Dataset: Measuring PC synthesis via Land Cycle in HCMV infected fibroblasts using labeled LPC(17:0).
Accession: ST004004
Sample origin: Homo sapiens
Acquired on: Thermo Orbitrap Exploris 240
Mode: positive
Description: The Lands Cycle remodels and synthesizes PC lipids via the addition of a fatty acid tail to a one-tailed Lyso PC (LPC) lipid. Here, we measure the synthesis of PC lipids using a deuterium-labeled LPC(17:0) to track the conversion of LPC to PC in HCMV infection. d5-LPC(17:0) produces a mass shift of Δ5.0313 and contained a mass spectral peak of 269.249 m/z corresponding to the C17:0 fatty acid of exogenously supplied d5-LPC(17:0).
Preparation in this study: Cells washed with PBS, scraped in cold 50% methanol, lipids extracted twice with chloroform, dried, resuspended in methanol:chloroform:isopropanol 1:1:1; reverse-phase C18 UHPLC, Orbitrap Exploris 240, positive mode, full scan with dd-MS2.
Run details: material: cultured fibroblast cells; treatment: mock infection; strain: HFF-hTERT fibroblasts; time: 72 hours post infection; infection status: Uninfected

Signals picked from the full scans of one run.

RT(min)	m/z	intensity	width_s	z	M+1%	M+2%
7.08	489.4151	1.2e5	17	-	-	-
7.08	660.6137	1.2e5	6	-	-	-
7.09	1285.8116	6.2e5	4	1	79	-
7.09	807.5580	3.5e5	11	1	53	-
7.09	822.5235	3.3e5	15	-	-	-
7.09	801.5429	3.1e5	5	-	-	-
7.09	786.5032	2.5e5	6	1	59	-
7.09	576.4960	2.4e5	4	-	-	-
7.09	274.2740	1.6e5	11	-	-	-
7.09	654.9017	1.4e5	4	-	-	-
7.09	210.1206	1.3e5	5	-	-	-
7.11	630.4781	1.7e5	15	-	-	-
7.11	819.5888	1.6e5	6	-	-	-
7.11	251.1640	1.5e5	23	-	-	-
7.11	464.2641	1.2e5	22	-	-	-
7.11	800.5789	1.2e5	3	-	-	-
7.12	762.5037	5.6e5	6	1	37	-
7.12	766.4745	2.2e5	5	-	-	-
7.12	794.5892	2.0e5	4	-	-	-
7.12	601.5229	1.7e5	5	-	-	-
7.12	784.4849	1.6e5	3	-	-	-
7.12	479.3195	1.4e5	22	-	-	-
7.12	531.4620	1.4e5	11	-	-	-
7.13	506.4929	5.5e5	4	-	-	-
7.13	903.5938	3.3e5	5	1	84	-
7.13	814.6028	2.7e5	4	-	-	-
7.13	891.5945	1.8e5	6	-	-	-
7.15	909.6243	2.1e5	4	-	-	-
7.15	756.5412	1.7e5	6	-	-	-
7.16	913.5757	3.0e5	6	1	68	-
7.16	520.3631	2.8e5	25	-	-	-
7.16	631.5655	2.4e5	4	1	47	-
7.16	823.5264	2.2e5	15	-	-	-
7.16	710.5112	1.6e5	7	-	-	-
7.16	469.2194	1.3e5	13	-	-	-
7.17	796.5746	3.6e5	10	-	-	-
7.17	822.5849	2.4e5	7	-	-	-
7.17	678.5424	1.7e5	10	-	-	-
7.17	442.2280	1.6e5	17	-	-	-
7.17	810.5238	1.5e5	6	-	-	-
7.17	497.3819	9.7e4	7	-	-	-
7.19	554.5504	4.2e5	4	1	44	-
7.19	812.5191	4.2e5	6	1	40	-
7.19	394.3468	3.6e5	7	-	-	-
7.19	838.5083	2.2e5	7	-	-	-
7.19	509.5039	2.2e5	5	-	-	-
7.19	839.5117	2.1e5	10	-	-	-
7.19	562.4100	1.6e5	17	-	-	-
7.19	816.4726	1.6e5	4	-	-	-
7.19	422.2171	1.3e5	11	-	-	-
7.19	550.3524	1.2e5	8	-	-	-
7.19	484.3840	1.2e5	10	-	-	-
7.19	761.2195	9.8e4	5	-	-	-
7.20	962.6759	5.0e5	5	1	87	-
7.20	865.5275	4.0e5	8	1	49	-
7.20	540.5347	3.4e5	9	-	-	-
7.21	563.5029	4.1e5	6	1	52	-
7.21	804.5496	3.9e5	8	-	-	-
7.21	810.5008	2.3e5	10	-	-	-
7.21	536.4000	1.7e5	5	-	-	-
7.23	299.0616	4.5e5	5	-	-	-
7.23	771.5120	2.1e5	6	-	-	-
7.23	1080.7395	2.0e5	3	-	-	-
7.23	541.5382	2.0e5	8	-	-	-
7.23	698.5111	1.9e5	6	-	-	-
7.23	698.2545	1.9e5	31	-	-	-
7.23	612.1809	1.5e5	25	-	-	-
7.24	813.5434	5.1e5	12	-	-	-
7.24	809.5735	4.2e5	7	1	61	-
7.24	415.0367	3.9e5	3	-	-	-
7.24	795.5891	3.5e5	14	-	-	-
7.24	796.5244	3.0e5	11	-	-	-
7.24	702.5427	2.5e5	6	-	-	-
7.24	826.5626	1.5e5	5	-	-	-
7.26	674.5112	5.8e5	8	-	-	-
7.26	728.6034	5.7e5	4	1	43	-
7.26	502.3525	2.4e5	25	-	-	-
7.26	400.1811	1.8e5	29	-	-	-
7.27	532.5085	4.7e5	4	-	-	-
7.27	1251.8293	4.3e5	3	1	72	-
7.27	423.2141	3.3e5	30	-	-	-
7.27	838.6182	3.2e5	6	-	-	-
7.27	837.6149	3.0e5	12	-	-	-
7.27	395.2258	2.6e5	6	-	-	-
7.27	550.5189	2.5e5	3	-	-	-
7.27	842.6250	2.4e5	9	-	-	-
7.27	910.5079	1.3e5	6	-	-	-
7.27	800.5307	1.3e5	7	-	-	-
7.28	1106.7553	3.4e5	6	-	-	-
7.28	703.5461	2.0e5	5	-	-	-
7.30	817.5738	1.7e5	8	-	-	-
7.30	699.6322	1.4e5	5	-	-	-
7.31	834.5226	3.3e5	10	-	-	-
7.31	675.5145	3.0e5	7	-	-	-
7.31	714.5423	2.8e5	9	-	-	-
7.31	1128.7369	1.8e5	5	-	-	-
7.32	589.5185	5.5e5	7	-	-	-
7.32	1103.8663	5.1e5	5	1	77	-
7.32	805.5511	4.7e5	6	-	-	-
7.32	437.2727	3.2e5	11	-	-	-
